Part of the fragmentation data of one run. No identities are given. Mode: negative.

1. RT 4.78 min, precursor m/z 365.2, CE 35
|Ion m/z|Abundance %|
|:---|:---|
|365.2|7|
|347.3|6|
|345.3|3|
|323.0|3|
|321.4|100|
|320.4|19|
|319.7|4|
|279.2|4|
|267.0|4|
|239.2|6|
|212.1|6|
|211.1|17|
|197.1|4|
|184.0|5|
|168.9|7|
|154.9|22|
|141.9|6|
|127.8|25|

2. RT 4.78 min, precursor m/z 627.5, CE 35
|Ion m/z|Abundance %|
|:---|:---|
|346.4|18|
|345.2|100|
|282.5|4|
|281.3|14|

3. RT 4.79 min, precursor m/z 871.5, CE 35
|Ion m/z|Abundance %|
|:---|:---|
|736.6|38|
|734.6|4|
|602.5|4|
|601.3|17|
|586.5|4|
|585.5|33|
|568.6|18|
|567.4|100|
|439.4|7|
|406.4|9|
|405.3|58|
|304.3|4|
|303.3|40|
|297.1|15|
|270.4|13|
|269.2|84|
|259.4|3|
|258.8|4|

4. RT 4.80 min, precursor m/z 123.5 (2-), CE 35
|Ion m/z|Abundance %|
|:---|:---|
|123.2|89|
|66.8|100|

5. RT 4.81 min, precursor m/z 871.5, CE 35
|Ion m/z|Abundance %|
|:---|:---|
|736.6|30|
|734.6|14|
|601.5|18|
|586.6|5|
|585.5|36|
|568.5|17|
|567.4|100|
|439.4|8|
|423.3|3|
|406.3|9|
|405.3|67|
|315.2|4|
|304.4|5|
|303.3|33|
|297.2|17|
|270.4|9|
|269.3|86|
|259.2|7|

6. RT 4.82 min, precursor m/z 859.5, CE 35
|Ion m/z|Abundance %|
|:---|:---|
|738.6|10|
|603.6|8|
|601.3|16|
|579.4|23|
|571.4|32|
|554.5|23|
|553.5|100|
|417.4|16|
|392.3|10|
|391.3|61|
|305.3|12|
|303.3|24|
|297.2|23|
|281.2|34|
|279.3|8|
|256.4|9|
|255.3|57|
|241.0|14|

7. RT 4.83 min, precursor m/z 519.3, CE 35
|Ion m/z|Abundance %|
|:---|:---|
|501.3|37|
|500.6|25|
|499.7|49|
|482.6|86|
|480.4|42|
|476.6|17|
|475.7|100|
|474.6|22|
|457.5|19|
|451.7|42|
|386.9|25|
|384.5|35|
|383.8|35|
|339.4|21|
|324.4|30|
|296.3|28|
|295.5|17|
|279.1|65|

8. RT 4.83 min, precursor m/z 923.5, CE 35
|Ion m/z|Abundance %|
|:---|:---|
|788.6|100|
|327.3|4|

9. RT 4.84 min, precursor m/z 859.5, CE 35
|Ion m/z|Abundance %|
|:---|:---|
|738.5|9|
|601.5|13|
|579.4|26|
|572.4|9|
|571.5|25|
|554.4|23|
|553.4|100|
|417.4|15|
|392.4|8|
|391.3|59|
|305.4|10|
|303.4|20|
|297.0|21|
|281.3|26|
|279.4|9|
|256.2|7|
|255.3|53|
|241.0|12|

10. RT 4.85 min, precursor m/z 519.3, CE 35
|Ion m/z|Abundance %|
|:---|:---|
|502.1|22|
|487.4|32|
|483.6|21|
|482.8|24|
|481.1|18|
|476.9|32|
|475.5|100|
|474.5|28|
|473.5|33|
|457.4|33|
|445.2|28|
|431.5|19|
|407.6|19|
|383.5|27|
|382.3|33|
|368.5|31|
|311.3|17|
|239.3|15|

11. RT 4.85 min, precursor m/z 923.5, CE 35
|Ion m/z|Abundance %|
|:---|:---|
|788.6|100|
|327.3|4|

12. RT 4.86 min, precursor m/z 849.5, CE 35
|Ion m/z|Abundance %|
|:---|:---|
|714.6|100|
|279.3|8|

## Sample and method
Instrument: Thermo LTQ XL
Preparation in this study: Bligh-Dyer chloroform/methanol extraction of 50 µL plasma, dried and redissolved in methanol; reversed-phase C18 LC, LTQ-Orbitrap XL, positive and negative modes; Compound Discoverer 3.3.
This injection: run type: pooled QC; material: Blood (plasma); chromatography: Reversed phase; Agilent Pursuit 5 C18 (150 x 2.1mm, 5um)
Dataset: Development of Novel Pancreatic Cancer Diagnostic Biomarkers via Lipidomic Profiling - Untargeted metabolomics in mice plasma
Accession: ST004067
